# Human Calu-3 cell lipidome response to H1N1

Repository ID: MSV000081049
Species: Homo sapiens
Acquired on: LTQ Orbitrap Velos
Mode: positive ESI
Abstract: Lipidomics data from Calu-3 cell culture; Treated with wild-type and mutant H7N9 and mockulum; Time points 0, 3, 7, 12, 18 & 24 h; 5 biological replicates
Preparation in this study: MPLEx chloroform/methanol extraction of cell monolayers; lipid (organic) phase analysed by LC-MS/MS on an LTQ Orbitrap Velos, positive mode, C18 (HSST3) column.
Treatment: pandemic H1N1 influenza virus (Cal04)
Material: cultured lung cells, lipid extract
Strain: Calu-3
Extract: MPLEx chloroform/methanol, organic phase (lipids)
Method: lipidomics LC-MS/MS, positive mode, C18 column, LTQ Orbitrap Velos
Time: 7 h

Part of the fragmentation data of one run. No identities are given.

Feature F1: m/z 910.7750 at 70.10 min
625.5668/28
626.5797/34
627.9388/29
628.6093/71
631.6646/85
851.7345/29
852.7256/43
892.0001/44
892.8850/100
893.9827/48

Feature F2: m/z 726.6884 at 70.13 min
363.1865/26
364.1580/63
365.3020/23
390.3762/25
427.5255/26
585.6316/24
667.6215/49
668.6199/24
708.7679/99
709.6074/100

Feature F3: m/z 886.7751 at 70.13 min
95.0844/30
109.0999/22
121.0996/17
123.1153/13
135.1150/18
184.0708/100
263.2334/13
587.4953/59
589.5106/71
601.5107/52

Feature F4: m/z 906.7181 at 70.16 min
184.0676/33
598.7346/16
622.4840/64
623.5177/100
624.6110/61
625.5808/73
626.7268/28
627.6612/36
649.5811/30
847.7098/20

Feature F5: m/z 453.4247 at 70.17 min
95.0844/65
97.1000/16
109.0999/19
137.1309/19
155.1407/47
213.1808/16
327.0724/14
368.8764/12
369.1197/14
453.4258/100

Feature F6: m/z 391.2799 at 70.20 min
148.8951/21
279.1754/38
292.9839/16
294.2975/24
299.2232/18
303.1153/36
341.3852/16
373.3592/100
374.3942/41
384.8634/16

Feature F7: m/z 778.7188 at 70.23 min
387.4482/16
466.5035/19
522.7377/27
555.6482/29
654.7559/100
718.8525/35
743.7145/21
749.2515/20
761.6691/19
764.0184/52

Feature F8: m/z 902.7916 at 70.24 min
95.0844/15
97.1000/6
109.0999/10
121.0996/7
123.1155/5
124.9982/6
135.1150/6
146.9797/14
184.0707/100
603.5248/4

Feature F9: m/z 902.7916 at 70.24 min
597.5762/18
599.5734/26
602.6918/17
603.6292/60
605.6498/15
621.4840/54
623.5358/41
647.5966/37
843.7397/100
885.9127/51

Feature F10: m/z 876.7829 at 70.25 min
95.0844/14
97.0999/10
109.0997/11
146.9796/11
184.0706/100
265.2489/13
576.4988/14
577.5090/64
603.5241/29
817.5945/9

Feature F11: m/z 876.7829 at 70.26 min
537.5544/65
538.5614/100
563.6202/31
564.7012/63
577.6505/12
578.6543/7
595.4635/8
597.6034/6
621.5448/16
817.6482/9

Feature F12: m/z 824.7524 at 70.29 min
95.0844/11
184.0708/100
523.4641/8
524.4673/21
525.4714/20
549.4804/7
550.4834/22
551.4874/28
578.5139/17
579.5173/26

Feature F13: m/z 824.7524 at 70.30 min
523.5585/30
524.5480/83
525.5480/80
549.5275/21
550.5761/82
551.5514/100
578.5684/71
579.5692/90
765.6689/25
807.8070/34

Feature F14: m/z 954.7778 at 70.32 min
95.0845/20
97.0999/19
104.1055/20
109.0998/15
184.0707/83
281.9604/18
306.0028/21
308.0006/100
574.4509/46
604.5255/21

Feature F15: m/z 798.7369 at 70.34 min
95.0845/5
184.0709/100
185.0740/3
523.4628/5
524.4671/19
525.4714/20
551.4927/3
552.4995/10
553.5018/12
739.5454/3

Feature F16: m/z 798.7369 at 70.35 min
183.9937/6
496.5021/6
523.5021/31
524.5104/97
525.4999/100
539.5135/6
551.5318/21
552.5266/54
553.5009/71
739.6195/10

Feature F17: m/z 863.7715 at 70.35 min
95.0844/9
97.1001/13
109.0996/8
146.9804/13
158.1741/8
184.0707/100
197.0778/16
446.4016/8
565.5085/9
805.5798/9

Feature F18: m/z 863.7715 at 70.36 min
491.0473/50
564.1907/46
583.7040/97
585.5735/57
597.6354/65
609.5212/100
637.5148/69
805.8060/93
846.8656/97
847.9358/71

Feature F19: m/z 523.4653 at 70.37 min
95.0844/48
97.1000/15
109.0999/36
111.1155/10
123.1153/21
137.1306/11
151.1460/4
211.2025/20
239.2335/13
523.4648/100

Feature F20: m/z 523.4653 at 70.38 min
109.0606/14
123.0352/15
137.0950/14
151.0739/7
193.2233/5
211.1272/96
212.1875/5
221.2435/7
225.2744/5
239.2462/100

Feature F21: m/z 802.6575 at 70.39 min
184.0632/84
523.6136/5
524.5909/15
545.4818/50
546.5374/100
552.5784/9
573.5825/29
574.5625/59
602.6541/5
759.4811/5

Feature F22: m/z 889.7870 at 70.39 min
95.0843/10
109.0999/10
123.1158/5
184.0705/100
185.0746/10
313.2460/7
591.5176/9
633.5492/5
634.5335/13
792.0263/5

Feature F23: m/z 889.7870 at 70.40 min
552.5822/53
560.7211/53
608.3980/60
611.6281/55
633.7417/42
634.7228/100
635.7474/42
652.7648/57
831.8400/49
872.9093/56

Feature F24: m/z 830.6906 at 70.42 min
184.0444/100
184.9748/3
546.3492/2
573.5662/5
578.5464/7
601.5794/2

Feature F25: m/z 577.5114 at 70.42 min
95.0845/83
97.1001/37
109.1000/58
121.0997/34
123.1154/30
135.1152/34
149.1306/17
239.2339/17
265.2494/25
577.5110/100

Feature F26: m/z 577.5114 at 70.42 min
135.1115/10
137.0728/8
165.1225/6
237.1860/9
239.2084/48
247.3039/29
265.2610/100
313.3166/25
321.3023/22
503.5515/13

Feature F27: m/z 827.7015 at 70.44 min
523.5757/8
543.5295/6
545.4972/54
549.6588/11
551.5796/5
571.5244/100
573.5533/26
577.5830/9
599.5386/72
627.6693/3

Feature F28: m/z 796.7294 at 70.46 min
95.0845/15
109.1000/7
123.1151/6
137.1316/5
184.0707/67
211.2028/8
239.2335/8
495.4353/10
523.4645/100
551.4943/59

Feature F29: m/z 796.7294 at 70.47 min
184.0210/16
495.5087/14
522.9766/5
523.5885/100
537.7076/7
551.6139/52
579.8521/5
712.6462/3
737.6345/18
738.3359/3

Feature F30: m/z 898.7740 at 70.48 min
184.1201/4
287.1640/7
551.5038/4
575.5181/3
577.5534/100
599.4928/16
601.6680/3
625.6483/16
627.5569/3
881.7587/59

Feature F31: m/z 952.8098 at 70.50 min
95.0844/100
109.0999/64
119.0841/41
121.0997/64
135.1150/55
306.0041/60
604.5298/67
605.5333/55
652.5283/56
653.5340/75

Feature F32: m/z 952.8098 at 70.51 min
548.6013/10
574.5033/20
603.6724/12
604.6227/16
605.6951/11
630.6820/12
652.6879/12
653.6851/24
935.0118/26
935.9026/100

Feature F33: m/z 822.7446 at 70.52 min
95.0843/22
109.0998/15
184.0702/11
211.2019/7
239.2338/11
265.2494/7
523.4647/48
549.4803/100
551.4944/37
577.5114/52

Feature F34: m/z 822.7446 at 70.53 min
521.5874/7
522.6241/2
523.5021/60
549.4908/100
551.5913/51
577.6249/56
605.6388/5
805.8436/10

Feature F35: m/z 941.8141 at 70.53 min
95.0844/12
134.9329/8
184.0709/100
185.0753/10
400.9828/11
476.6548/7
661.5673/8
843.7567/7
919.8615/7
941.8101/98

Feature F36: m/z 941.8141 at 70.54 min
613.5886/74
659.5477/46
661.7516/52
685.6863/69
732.9885/20
882.8325/31
895.9160/22
923.0323/100
923.9598/75
924.8591/25

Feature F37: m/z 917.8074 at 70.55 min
575.7422/36
601.6534/38
635.6655/41
660.8436/29
661.6233/33
857.8682/58
858.7762/47
859.7279/27
899.9619/57
900.9736/100

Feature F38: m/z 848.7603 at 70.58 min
95.0844/20
109.0999/19
123.1152/11
239.2333/13
265.2494/10
549.4803/62
551.4953/43
575.4960/100
577.5103/39
603.5261/16

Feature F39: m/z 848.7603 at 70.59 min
523.6061/4
547.5063/6
549.4849/64
551.5216/60
575.5431/100
577.5458/53
603.5691/17
813.7700/2
831.8099/18

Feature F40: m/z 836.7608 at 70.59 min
95.0844/27
109.0999/19
123.1153/15
184.0708/19
265.2492/16
537.4800/100
549.4801/29
563.4951/84
577.5108/80
591.5270/19

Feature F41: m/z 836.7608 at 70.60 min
430.4037/36
580.3314/19
584.2180/19
741.0137/100
818.0593/82
819.1334/59

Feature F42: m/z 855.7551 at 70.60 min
184.0709/100
185.0747/11

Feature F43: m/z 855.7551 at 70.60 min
510.4503/45
573.4381/49
575.6697/72
577.7268/57
598.5823/98
599.5451/100
600.6540/35
601.6302/88
627.6005/70
629.7150/46

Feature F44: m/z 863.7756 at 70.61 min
95.0844/100
97.1002/51
109.0999/66
121.0996/44
123.1151/27
135.1150/36
265.2490/22
311.2325/37
563.4949/37
564.4998/58

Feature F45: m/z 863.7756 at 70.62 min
311.2614/33
535.6095/100
551.6073/25
563.7045/21
564.5300/28
609.6863/28
621.5466/22
623.5575/13
845.9218/16
846.7365/21

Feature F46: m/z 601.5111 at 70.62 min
95.0845/87
97.1002/28
109.1000/61
121.0998/44
123.1155/35
135.1152/40
149.1307/25
263.2337/28
265.2495/21
601.5119/100

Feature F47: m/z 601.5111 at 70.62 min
163.1206/21
245.1559/23
247.2562/17
263.1921/55
265.1725/74
319.2505/100
321.2374/25
339.2701/45
527.5187/42
545.4910/40

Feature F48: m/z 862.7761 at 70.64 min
95.0844/18
109.0999/12
123.1154/10
265.2491/16
563.4954/100
575.4956/16
577.5110/9
589.5109/11
591.5260/16
603.5264/41

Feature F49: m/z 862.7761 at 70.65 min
465.4467/65
493.4972/70
581.5353/60
582.6835/79
604.7503/49
650.8389/59
804.5472/77
824.0287/54
827.0217/58
844.9476/100

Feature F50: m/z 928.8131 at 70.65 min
95.0844/62
109.0997/42
121.0994/34
184.0707/100
602.5129/59
603.5197/56
628.5285/61
629.5348/98
630.5443/68
631.5480/79

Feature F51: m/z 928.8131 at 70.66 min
601.5768/7
602.6015/10
603.6179/12
628.6337/18
629.6363/28
630.6714/11
631.6415/15
893.8619/8
910.8538/9
911.8745/100

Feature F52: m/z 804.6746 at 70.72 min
184.0440/100
533.4714/12
592.3214/11
734.8262/18
744.1387/9
759.9193/11
771.9163/11
786.5701/15
787.3860/9
796.7489/9

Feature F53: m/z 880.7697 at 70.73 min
124.9980/3
184.0707/100
185.0743/11

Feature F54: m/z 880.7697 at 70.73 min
184.1378/40
597.6148/34
598.5781/90
599.5980/100
600.5784/65
601.5207/38
623.6783/35
624.5341/78
625.6047/69
626.5199/28

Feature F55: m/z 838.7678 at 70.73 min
95.0843/37
109.0998/26
184.0705/46
538.4818/46
539.4854/60
563.4943/25
564.4982/78
565.5017/100
578.5134/37
579.5172/51

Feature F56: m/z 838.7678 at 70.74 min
537.3902/31
538.5635/61
539.5435/43
551.5988/33
553.6337/30
564.6066/79
565.5787/100
578.6190/42
579.6101/57
779.7299/52

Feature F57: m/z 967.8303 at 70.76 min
563.6050/24
685.6157/18
712.5132/20
907.5314/55
908.9854/25
910.8358/20
931.9471/20
948.9694/92
949.9919/100
950.8086/45

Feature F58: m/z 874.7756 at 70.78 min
549.5856/10
551.5842/29
573.6074/19
575.5303/92
577.5347/98
579.6152/11
601.5001/100
603.5658/23
839.8679/18
857.7572/87

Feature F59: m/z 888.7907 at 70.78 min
95.0844/21
97.1000/9
109.0998/12
121.0996/13
135.1150/12
265.2491/17
589.5104/100
591.5256/13
601.5117/10
603.5261/40

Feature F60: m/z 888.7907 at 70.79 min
389.3126/39
504.4390/41
558.7332/41
575.7142/56
589.5776/73
603.5922/65
617.7678/100
829.6176/55
870.9177/85
871.9464/48
